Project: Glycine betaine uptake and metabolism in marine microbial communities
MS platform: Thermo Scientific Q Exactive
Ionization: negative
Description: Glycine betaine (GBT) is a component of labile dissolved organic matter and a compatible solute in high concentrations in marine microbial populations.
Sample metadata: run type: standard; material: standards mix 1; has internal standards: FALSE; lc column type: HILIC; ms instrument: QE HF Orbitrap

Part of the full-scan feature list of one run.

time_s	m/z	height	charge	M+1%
329	61.0036	6.6e5	-	-
329	61.0051	4.3e5	-	-
329	61.9982	1.7e5	-	-
330	129.0912	1.5e5	-	-
330	135.0434	2.3e5	-	-
331	60.9668	4.3e5	-	-
331	60.9734	2.1e5	-	-
332	61.0170	5.4e5	-	-
332	61.0270	3.8e5	-	-
333	163.0617	1.5e5	-	-
334	194.9055	1.1e5	-	-
334	160.0973	8.7e4	-	-
335	239.1401	1.2e5	-	-
336	292.1406	3.7e5	-	-
337	228.0492	1.8e5	-	-
337	233.0407	8.8e4	-	-
338	60.9736	1.8e5	-	-
338	204.0878	1.5e5	-	-
338	336.3279	1.2e5	-	-
339	230.1397	3.3e5	-	-
339	61.0359	2.8e5	-	-
339	376.1231	2.7e5	-	-
340	171.1021	8.8e4	-	-
342	60.9671	5.6e5	-	-
342	164.0346	2.2e5	-	-
342	115.0027	1.3e5	-	-
342	214.0805	1.2e5	-	-
342	61.0035	2.0e5	-	-
343	157.0862	1.0e5	-	-
343	317.0234	9.2e4	-	-
344	82.0287	5.9e5	-	-
344	131.0354	5.9e5	-	-
344	68.0130	5.7e5	-	-
344	111.0554	5.6e5	-	-
344	120.0557	5.6e5	-	-
344	163.0617	5.5e5	-	-
344	134.0351	5.3e5	-	-
344	150.0665	5.3e5	-	-
344	157.0513	4.9e5	-	-
344	130.0401	4.8e5	-	-
344	123.0554	4.7e5	-	-
344	171.0669	4.6e5	-	-
344	148.0508	4.6e5	-	-
344	136.0507	4.5e5	-	-
344	186.0780	4.5e5	-	-
344	159.0669	4.0e5	-	-
344	147.0668	4.0e5	-	-
344	81.0446	3.9e5	-	-
344	122.0349	3.9e5	-	-
344	110.0349	3.6e5	-	-
344	121.0509	3.4e5	-	-
344	95.0240	3.1e5	-	-
344	114.0186	2.9e5	-	-
344	173.0825	2.1e5	-	-
344	96.0080	1.6e5	-	-
344	125.0347	1.4e5	-	-
344	128.0344	1.1e5	-	-
345	61.0094	1.4e5	-	-
345	171.0269	9.5e4	-	-
346	87.0077	1.2e5	-	-
346	72.9919	1.1e5	-	-
347	101.0234	1.2e5	-	-
348	82.0399	4.6e5	-	-
348	138.0188	1.3e5	-	-
350	145.9827	9.5e4	-	-
351	60.9671	2.7e5	-	-
351	102.0549	1.1e5	-	-
351	134.8937	1.1e5	-	-
351	233.0408	9.6e4	-	-
351	316.1519	8.7e4	-	-
352	336.3279	1.7e5	-	-
353	61.0097	1.7e5	-	-
353	124.0006	9.9e4	-	-
354	129.0547	1.3e5	-	-
355	137.9395	3.8e5	-	-
356	61.0269	3.1e5	-	-
356	111.0190	9.8e4	-	-
359	101.0233	1.2e5	-	-
360	72.0080	1.0e5	-	-
361	63.9995	1.5e5	-	-
361	281.2490	1.2e5	-	-
361	145.9827	1.1e5	-	-
362	61.0053	2.1e5	-	-
362	103.9979	1.5e5	-	-
363	100.9845	6.2e5	-	-
363	102.0550	9.2e4	-	-
363	137.9397	3.6e5	-	-
363	268.9248	1.1e5	-	-
364	213.0730	1.7e5	-	-
364	210.0592	1.0e5	-	-
367	61.0268	2.8e5	-	-
367	61.0098	1.8e5	-	-
368	129.0912	1.7e5	-	-
368	171.0666	1.5e5	-	-
368	105.0448	9.6e4	-	-
369	194.9055	2.3e5	-	-
369	440.8612	1.4e5	-	-
369	239.1403	1.1e5	-	-
370	117.0183	1.2e5	-	-
370	180.9575	1.1e5	-	-
